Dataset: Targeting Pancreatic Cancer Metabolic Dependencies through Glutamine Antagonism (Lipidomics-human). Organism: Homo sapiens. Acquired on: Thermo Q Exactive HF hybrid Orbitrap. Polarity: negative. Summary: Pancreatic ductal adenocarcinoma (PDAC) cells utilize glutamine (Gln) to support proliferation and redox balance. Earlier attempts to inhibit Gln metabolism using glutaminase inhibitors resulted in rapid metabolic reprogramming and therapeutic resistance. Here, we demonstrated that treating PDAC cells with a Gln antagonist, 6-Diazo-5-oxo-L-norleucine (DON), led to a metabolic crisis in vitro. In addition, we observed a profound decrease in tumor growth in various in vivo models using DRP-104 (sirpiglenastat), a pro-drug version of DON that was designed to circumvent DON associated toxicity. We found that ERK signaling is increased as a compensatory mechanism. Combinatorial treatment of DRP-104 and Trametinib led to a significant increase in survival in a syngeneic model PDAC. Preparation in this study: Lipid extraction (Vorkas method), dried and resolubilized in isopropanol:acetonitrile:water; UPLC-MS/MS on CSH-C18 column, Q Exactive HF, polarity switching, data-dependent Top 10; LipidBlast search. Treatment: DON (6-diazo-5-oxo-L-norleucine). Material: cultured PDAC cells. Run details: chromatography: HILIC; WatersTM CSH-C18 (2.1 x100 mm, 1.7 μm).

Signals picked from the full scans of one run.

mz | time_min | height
126.904 | 0.05 | 1.9e6
116.927 | 0.13 | 6.1e7
194.905 | 0.13 | 2.0e7
94.979 | 0.13 | 1.0e7
174.040 | 0.13 | 6.4e6
84.008 | 0.13 | 4.5e6
128.034 | 0.13 | 3.8e6
114.933 | 0.13 | 2.9e6
100.984 | 0.13 | 2.6e6
96.959 | 0.13 | 1.8e6
162.959 | 0.13 | 1.5e6
166.053 | 0.13 | 1.5e6
126.030 | 0.13 | 1.2e6
179.055 | 0.13 | 8.4e5
80.011 | 0.13 | 6.5e5
228.931 | 0.13 | 5.4e5
96.968 | 0.13 | 4.8e5
311.167 | 0.13 | 4.0e5
166.957 | 0.13 | 3.9e5
124.006 | 0.13 | 3.8e5
360.713 | 0.13 | 3.6e5
165.018 | 0.13 | 3.5e5
122.966 | 0.13 | 2.9e5
281.247 | 0.13 | 2.9e5
362.712 | 0.13 | 2.8e5
325.183 | 0.13 | 2.8e5
146.045 | 0.13 | 2.4e5
188.939 | 0.13 | 2.4e5
121.478 | 0.13 | 2.2e5
204.912 | 0.13 | 2.2e5
146.964 | 0.13 | 2.1e5
244.905 | 0.13 | 1.8e5
172.957 | 0.13 | 1.6e5
95.979 | 0.13 | 1.6e5
77.771 | 0.13 | 1.6e5
156.942 | 0.13 | 1.5e5
77.748 | 0.13 | 1.5e5
121.522 | 0.13 | 1.4e5
248.972 | 0.13 | 1.4e5
219.175 | 0.15 | 1.6e6
90.970 | 0.15 | 1.1e6
255.232 | 0.15 | 9.7e5
134.046 | 0.15 | 4.7e5
102.055 | 0.15 | 4.7e5
283.263 | 0.15 | 3.7e5
87.044 | 0.15 | 3.3e5
80.964 | 0.15 | 2.2e5
88.039 | 0.15 | 1.7e5
112.050 | 0.17 | 6.4e6
157.122 | 0.17 | 2.3e6
101.059 | 0.17 | 9.6e5
93.033 | 0.17 | 8.6e5
93.000 | 0.17 | 7.7e5
143.107 | 0.17 | 7.5e5
233.154 | 0.17 | 6.4e5
115.075 | 0.17 | 4.7e5
165.040 | 0.17 | 3.0e5
215.009 | 0.17 | 2.3e5
73.028 | 0.17 | 1.8e5
171.138 | 0.17 | 1.7e5
98.023 | 0.21 | 2.5e5
146.023 | 0.21 | 2.3e5
171.019 | 0.21 | 1.4e5
91.021 | 0.23 | 2.7e6
118.917 | 0.26 | 5.1e5
74.990 | 0.26 | 3.0e5
106.060 | 0.50 | 1.9e5
106.020 | 0.52 | 1.8e5
106.040 | 0.66 | 1.1e7
107.035 | 0.66 | 4.0e6
109.039 | 0.66 | 1.5e6
132.055 | 0.66 | 1.4e6
145.051 | 0.66 | 1.2e6
121.051 | 0.66 | 9.0e5
83.024 | 0.66 | 8.8e5
91.029 | 0.66 | 8.4e5
131.035 | 0.66 | 7.7e5
163.061 | 0.66 | 6.5e5
92.024 | 0.66 | 6.4e5
120.055 | 0.66 | 5.4e5
133.051 | 0.66 | 5.4e5
130.040 | 0.66 | 5.0e5
148.050 | 0.66 | 4.7e5
82.040 | 0.66 | 4.7e5
136.050 | 0.66 | 4.3e5
171.067 | 0.66 | 3.9e5
157.051 | 0.66 | 3.8e5
122.035 | 0.66 | 3.7e5
118.040 | 0.66 | 3.6e5
110.035 | 0.66 | 3.5e5
90.009 | 0.66 | 3.5e5
159.067 | 0.66 | 3.5e5
105.045 | 0.66 | 3.4e5
81.045 | 0.66 | 2.9e5
150.066 | 0.66 | 2.9e5
186.078 | 0.66 | 2.7e5
134.035 | 0.66 | 2.4e5
147.066 | 0.66 | 2.3e5
95.024 | 0.66 | 1.7e5
175.062 | 0.66 | 1.6e5
108.019 | 0.66 | 1.5e5
177.077 | 0.66 | 1.5e5
82.029 | 0.66 | 1.4e5
124.050 | 0.66 | 1.4e5
106.059 | 0.79 | 1.4e5
105.045 | 1.42 | 1.5e5
131.035 | 1.45 | 4.2e5
133.051 | 1.54 | 2.9e5
130.040 | 1.54 | 2.2e5
157.051 | 1.54 | 1.8e5
136.050 | 1.54 | 1.5e5
131.035 | 1.93 | 3.4e5
133.051 | 1.93 | 2.3e5
163.062 | 1.93 | 1.9e5
130.040 | 1.93 | 1.6e5
105.045 | 1.93 | 1.4e5
172.957 | 2.16 | 2.1e5
163.062 | 2.21 | 1.5e5
123.901 | 2.34 | 1.5e5
861.546 | 2.36 | 2.8e5
773.530 | 2.36 | 2.7e5
747.515 | 2.36 | 1.9e5
745.499 | 2.36 | 1.5e5
885.545 | 2.40 | 2.3e5
835.530 | 2.40 | 2.2e5
863.561 | 2.40 | 1.9e5
760.510 | 2.40 | 1.7e5
485.280 | 2.45 | 3.3e5
339.309 | 2.45 | 2.9e5
121.522 | 2.45 | 2.2e5
77.749 | 2.45 | 1.7e5
833.516 | 2.45 | 1.4e5
862.550 | 2.45 | 1.4e5
339.199 | 2.48 | 3.0e7
536.502 | 2.48 | 2.8e5
793.540 | 2.48 | 2.8e5
353.213 | 2.48 | 2.7e5
121.520 | 2.51 | 3.3e5
846.583 | 2.51 | 3.0e5
121.498 | 2.51 | 1.5e5
311.168 | 2.53 | 6.8e7
325.184 | 2.53 | 6.0e7
297.152 | 2.53 | 2.9e7
183.010 | 2.53 | 1.0e6
339.231 | 2.53 | 7.3e5
820.567 | 2.53 | 5.0e5
818.551 | 2.53 | 4.3e5
255.307 | 2.53 | 3.9e5
337.183 | 2.53 | 3.9e5
339.314 | 2.53 | 3.2e5
77.748 | 2.53 | 2.8e5
77.770 | 2.53 | 2.8e5
778.557 | 2.53 | 2.2e5
714.504 | 2.53 | 2.0e5
77.781 | 2.53 | 2.0e5
283.351 | 2.53 | 2.0e5
367.230 | 2.53 | 1.9e5
766.519 | 2.53 | 1.7e5
121.454 | 2.53 | 1.7e5
197.026 | 2.53 | 1.6e5
716.521 | 2.53 | 1.6e5
742.536 | 2.53 | 1.5e5
77.736 | 2.53 | 1.5e5
485.988 | 2.53 | 1.4e5
283.264 | 2.56 | 1.7e7
132.055 | 2.56 | 7.3e5
309.152 | 2.56 | 5.5e5
121.050 | 2.56 | 4.0e5
297.060 | 2.56 | 3.8e5
121.477 | 2.56 | 3.2e5
120.055 | 2.56 | 3.0e5
121.521 | 2.56 | 3.0e5
171.067 | 2.56 | 2.9e5
118.040 | 2.56 | 2.8e5
186.077 | 2.56 | 2.3e5
106.020 | 2.56 | 2.2e5
157.051 | 2.56 | 2.1e5
121.499 | 2.56 | 2.0e5
159.066 | 2.56 | 1.9e5
148.050 | 2.56 | 1.9e5
301.253 | 2.56 | 1.7e5
147.066 | 2.56 | 1.6e5
172.062 | 2.56 | 1.5e5
105.044 | 2.56 | 1.5e5
77.782 | 2.56 | 1.5e5
136.050 | 2.56 | 1.4e5
177.077 | 2.56 | 1.4e5
106.040 | 2.59 | 1.0e7
281.248 | 2.59 | 5.5e6
107.035 | 2.59 | 3.6e6
283.136 | 2.59 | 6.3e5
255.159 | 2.59 | 5.1e5
145.050 | 2.59 | 4.6e5
131.035 | 2.59 | 4.4e5
91.029 | 2.59 | 4.3e5
297.242 | 2.59 | 3.9e5
133.050 | 2.59 | 2.8e5
77.770 | 2.59 | 2.5e5
163.061 | 2.59 | 2.0e5
130.039 | 2.59 | 1.9e5
121.543 | 2.59 | 1.7e5
121.500 | 2.59 | 1.6e5
485.995 | 2.59 | 1.4e5
213.088 | 2.59 | 1.4e5
255.232 | 2.62 | 3.9e7
279.232 | 2.62 | 4.5e6
253.217 | 2.62 | 7.9e5
311.266 | 2.62 | 6.5e5
792.536 | 2.62 | 6.4e5
323.168 | 2.62 | 5.5e5
325.288 | 2.62 | 5.3e5
374.244 | 2.62 | 5.0e5
295.136 | 2.62 | 4.8e5
311.072 | 2.62 | 4.1e5
277.216 | 2.62 | 3.4e5
325.081 | 2.62 | 3.4e5
121.476 | 2.62 | 2.9e5
305.175 | 2.62 | 2.9e5
281.121 | 2.62 | 2.3e5
283.348 | 2.62 | 2.1e5
315.290 | 2.62 | 1.9e5
241.216 | 2.62 | 1.7e5
325.074 | 2.62 | 1.7e5
293.212 | 2.62 | 1.5e5
295.227 | 2.65 | 8.8e5
255.161 | 2.65 | 3.6e5
221.154 | 2.65 | 2.5e5
277.144 | 2.65 | 2.4e5
269.248 | 2.65 | 2.3e5
311.066 | 2.65 | 2.1e5
255.156 | 2.65 | 2.1e5
77.748 | 2.65 | 2.1e5
249.152 | 2.65 | 1.9e5
298.274 | 2.68 | 3.7e6
326.305 | 2.68 | 2.2e6
227.201 | 2.68 | 2.0e6
257.175 | 2.68 | 1.9e6
121.478 | 2.68 | 2.0e5
77.770 | 2.68 | 1.9e5
248.079 | 2.68 | 1.4e5
299.201 | 2.71 | 5.6e6
293.175 | 2.71 | 3.9e6
199.169 | 2.71 | 6.9e5
236.104 | 2.71 | 3.5e5
270.243 | 2.71 | 1.6e5
239.059 | 2.71 | 1.4e5
303.232 | 2.74 | 1.8e6
219.175 | 2.74 | 7.4e5
265.107 | 2.74 | 2.1e5
82.040 | 2.80 | 2.2e5
171.138 | 2.80 | 2.0e5
298.144 | 2.82 | 2.1e5
132.055 | 2.84 | 8.6e5
131.035 | 2.84 | 3.9e5
120.055 | 2.84 | 2.2e5
130.040 | 2.84 | 2.0e5
171.066 | 2.84 | 1.8e5
118.040 | 2.84 | 1.8e5
90.008 | 2.84 | 1.4e5
149.096 | 2.87 | 1.6e6
157.122 | 2.87 | 3.9e5
165.040 | 2.89 | 8.9e5
163.075 | 2.92 | 2.4e6
148.052 | 2.92 | 1.5e6
223.181 | 2.94 | 1.8e5
305.118 | 2.96 | 1.1e6
133.064 | 3.01 | 2.9e5
165.091 | 3.03 | 2.0e5
109.039 | 3.07 | 5.2e5
145.051 | 3.07 | 4.4e5
91.029 | 3.07 | 3.3e5
121.051 | 3.07 | 3.2e5
133.051 | 3.07 | 2.2e5
120.055 | 3.07 | 2.1e5
157.051 | 3.07 | 1.6e5
171.067 | 3.07 | 1.5e5
92.024 | 3.10 | 2.2e5
199.024 | 3.10 | 1.9e5
164.977 | 3.16 | 4.4e6
194.988 | 3.16 | 1.0e6
78.958 | 3.16 | 1.6e5
93.033 | 3.18 | 3.1e6
227.071 | 3.18 | 7.2e5
199.076 | 3.20 | 1.8e7
279.032 | 3.20 | 1.4e5
207.011 | 3.23 | 3.2e5
199.127 | 3.25 | 2.5e5
237.123 | 3.28 | 3.6e5
129.054 | 3.28 | 1.5e5
113.006 | 3.30 | 1.3e6
112.963 | 3.30 | 1.3e6
69.005 | 3.30 | 4.8e5
68.984 | 3.30 | 3.8e5
68.984 | 3.32 | 4.4e5
112.984 | 3.35 | 6.8e7
68.994 | 3.35 | 1.8e7
146.023 | 3.35 | 8.1e5
213.963 | 3.37 | 1.6e6
202.028 | 3.44 | 3.5e5
69.005 | 3.46 | 2.9e5
68.984 | 3.48 | 2.1e5
112.962 | 3.50 | 5.3e5
134.006 | 3.50 | 3.0e5
121.028 | 3.57 | 2.2e6
113.006 | 3.57 | 2.4e5
150.001 | 3.59 | 6.0e6
149.000 | 3.61 | 7.9e5
166.016 | 3.69 | 1.4e5
165.978 | 3.74 | 8.0e6
91.021 | 3.74 | 2.4e6
74.990 | 3.74 | 3.5e5
172.990 | 3.78 | 6.3e5
353.048 | 4.01 | 1.4e5
152.037 | 4.01 | 1.4e5
215.103 | 4.39 | 5.9e5
109.039 | 4.48 | 4.1e5
83.024 | 4.48 | 2.7e5
121.051 | 4.48 | 2.6e5
91.029 | 4.48 | 2.3e5
92.024 | 4.48 | 1.6e5
107.043 | 4.48 | 1.6e5
82.040 | 4.48 | 1.5e5
133.051 | 4.48 | 1.4e5
107.035 | 4.57 | 1.9e6
132.055 | 4.64 | 4.6e5
145.051 | 4.64 | 3.3e5
131.035 | 4.64 | 2.6e5
120.055 | 4.64 | 1.5e5
163.062 | 4.64 | 1.4e5
133.991 | 5.16 | 1.4e6
80.964 | 5.16 | 2.2e5
168.066 | 5.21 | 4.3e5
105.935 | 5.32 | 1.4e5
165.978 | 5.34 | 2.3e5
166.017 | 5.48 | 1.9e7
355.024 | 5.48 | 1.6e5
166.056 | 5.52 | 2.9e5
166.055 | 5.55 | 3.3e5
201.087 | 5.57 | 5.5e5
111.019 | 5.61 | 3.0e5
83.024 | 5.68 | 1.4e5
132.055 | 5.70 | 3.6e5
145.051 | 5.70 | 1.7e5
131.035 | 5.70 | 1.5e5
134.046 | 5.86 | 2.9e6
110.974 | 6.06 | 2.8e5
218.103 | 6.10 | 2.0e6
124.006 | 6.15 | 2.5e6
152.045 | 6.19 | 2.4e5
82.953 | 6.44 | 1.2e6
84.950 | 6.44 | 4.5e5
181.050 | 6.47 | 1.6e6
156.942 | 6.51 | 1.5e5
116.927 | 6.58 | 2.2e5
111.019 | 6.72 | 9.0e5
105.935 | 6.72 | 1.8e5
243.062 | 6.75 | 3.4e5
164.035 | 6.75 | 2.0e5
306.057 | 6.77 | 2.7e5
164.108 | 6.77 | 1.6e5
164.035 | 6.81 | 2.6e5
408.140 | 6.81 | 1.6e5
160.060 | 6.84 | 6.0e5
164.071 | 6.89 | 1.8e7
147.044 | 6.89 | 7.8e5
173.095 | 6.89 | 1.4e5
174.098 | 6.91 | 3.3e6
338.036 | 6.91 | 2.2e5
351.131 | 6.91 | 1.6e5
166.053 | 6.93 | 8.5e5
164.108 | 6.93 | 3.1e5
123.901 | 6.99 | 1.8e5
89.023 | 7.01 | 2.8e6
172.957 | 7.10 | 1.2e6
154.946 | 7.10 | 5.4e5
156.942 | 7.17 | 1.4e5
118.917 | 7.19 | 2.9e5
222.873 | 7.41 | 2.4e5
224.870 | 7.41 | 2.1e5
209.948 | 7.44 | 4.3e6
131.089 | 7.44 | 1.2e6
225.926 | 7.44 | 4.9e5
130.059 | 7.44 | 3.4e5
107.035 | 7.46 | 5.4e5
130.113 | 7.46 | 3.5e5
249.892 | 7.46 | 1.8e5
146.965 | 7.48 | 3.6e6
128.060 | 7.50 | 1.6e5
128.007 | 7.52 | 1.4e5
128.034 | 7.56 | 1.1e7
134.048 | 7.56 | 5.0e5
150.016 | 7.58 | 1.5e5
213.012 | 7.60 | 1.8e5
128.008 | 7.62 | 1.9e5
107.035 | 7.67 | 3.1e5
74.993 | 7.71 | 1.7e5
130.113 | 7.76 | 1.7e5
296.073 | 7.78 | 1.4e6
130.059 | 7.82 | 3.2e5
143.045 | 7.84 | 9.2e5
